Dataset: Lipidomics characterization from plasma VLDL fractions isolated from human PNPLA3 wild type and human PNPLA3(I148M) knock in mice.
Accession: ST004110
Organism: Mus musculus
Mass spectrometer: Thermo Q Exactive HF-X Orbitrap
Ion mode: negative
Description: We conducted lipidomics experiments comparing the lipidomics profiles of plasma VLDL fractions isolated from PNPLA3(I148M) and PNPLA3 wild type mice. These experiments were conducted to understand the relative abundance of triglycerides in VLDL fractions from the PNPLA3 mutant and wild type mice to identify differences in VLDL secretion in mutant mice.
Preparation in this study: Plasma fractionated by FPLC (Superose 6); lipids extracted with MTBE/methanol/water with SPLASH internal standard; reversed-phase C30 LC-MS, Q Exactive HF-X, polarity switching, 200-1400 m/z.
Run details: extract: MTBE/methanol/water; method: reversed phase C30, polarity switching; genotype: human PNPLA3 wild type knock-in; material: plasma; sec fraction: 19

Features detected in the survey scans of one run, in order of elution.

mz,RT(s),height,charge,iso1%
616.8727,610,1.1e5,-,-
357.1165,610,9.5e4,-,-
330.1121,610,8.8e4,-,-
249.9623,610,8.4e4,-,-
492.8564,610,8.4e4,-,-
534.9319,612,1.0e5,-,-
1866.9348,613,9.1e4,-,-
537.4646,614,8.6e4,-,-
224.9108,615,1.5e5,-,-
248.8313,615,1.4e5,-,-
262.9898,615,1.1e5,-,-
722.5889,615,1.0e5,-,-
650.5578,616,1.1e5,-,-
602.8545,616,1.0e5,-,-
249.2199,616,9.4e4,-,-
367.1353,617,9.0e4,-,-
247.7949,617,1.2e5,-,-
507.2073,617,8.3e4,-,-
703.5921,619,9.6e4,-,-
770.5766,620,1.1e5,-,-
691.5569,620,1.0e5,-,-
353.9550,621,8.4e4,-,-
702.5890,622,2.9e5,-,-
248.8275,622,1.4e5,-,-
590.8984,622,1.2e5,-,-
249.0147,622,1.1e5,-,-
756.9458,622,9.3e4,-,-
396.8919,622,8.6e4,-,-
859.5886,622,8.2e4,-,-
414.1251,623,8.5e4,-,-
490.8589,624,8.3e4,-,-
844.9505,624,8.5e4,-,-
582.8829,625,8.6e4,-,-
679.5651,625,8.6e4,-,-
681.6162,626,1.2e5,-,-
486.9525,626,9.6e4,-,-
265.1479,626,8.5e4,-,-
250.9807,626,8.3e4,-,-
769.5731,627,2.2e5,-,-
748.6160,627,1.1e5,-,-
494.8531,627,8.6e4,-,-
362.8764,627,8.1e4,-,-
267.0680,627,8.1e4,-,-
343.1244,628,1.1e5,-,-
378.9189,629,2.4e5,-,-
636.8792,631,8.1e4,-,-
703.5916,632,9.2e4,-,-
249.1208,633,1.1e5,-,-
484.4469,633,1.0e5,-,-
357.1166,633,8.5e4,-,-
262.9899,633,8.3e4,-,-
224.9078,634,1.2e5,-,-
730.6586,634,8.4e4,-,-
586.8385,635,9.3e4,-,-
253.1450,635,8.1e4,-,-
728.6048,636,1.3e5,-,-
497.4591,636,8.0e4,-,-
845.5949,637,2.2e5,1,39
249.1163,637,1.2e5,-,-
440.4198,637,8.4e4,-,-
576.8832,638,1.0e5,-,-
284.9429,638,9.9e4,-,-
304.9145,639,9.6e4,-,-
555.4986,640,8.8e4,-,-
249.2133,641,1.1e5,-,-
375.0239,641,1.1e5,-,-
441.3959,641,9.4e4,-,-
795.5896,642,1.2e5,-,-
343.1243,642,9.6e4,-,-
245.9891,642,9.4e4,-,-
542.8547,642,8.3e4,-,-
727.6015,643,2.4e5,-,-
267.0680,644,9.9e4,-,-
514.9217,644,8.5e4,-,-
248.9325,645,1.4e5,-,-
330.1122,645,1.2e5,-,-
384.9487,645,1.2e5,-,-
1734.9491,645,9.0e4,-,-
772.9604,645,8.8e4,-,-
658.8204,645,1.3e5,-,-
349.8756,645,8.5e4,-,-
452.9237,646,1.3e5,-,-
248.7305,647,2.3e5,-,-
745.5526,647,1.3e5,1,48
353.9549,647,9.8e4,-,-
346.9977,648,1.1e5,-,-
404.0951,649,9.6e4,-,-
342.0536,649,8.7e4,-,-
1366.9793,650,1.1e5,-,-
383.3536,651,9.9e4,-,-
573.8922,651,8.2e4,-,-
249.1202,652,1.1e5,-,-
844.9493,654,1.0e5,-,-
224.9075,654,1.5e5,-,-
361.0828,654,9.0e4,-,-
265.1478,654,8.8e4,-,-
610.8434,655,1.2e5,-,-
356.9018,655,8.9e4,-,-
209.1542,655,8.5e4,-,-
250.9807,657,1.1e5,-,-
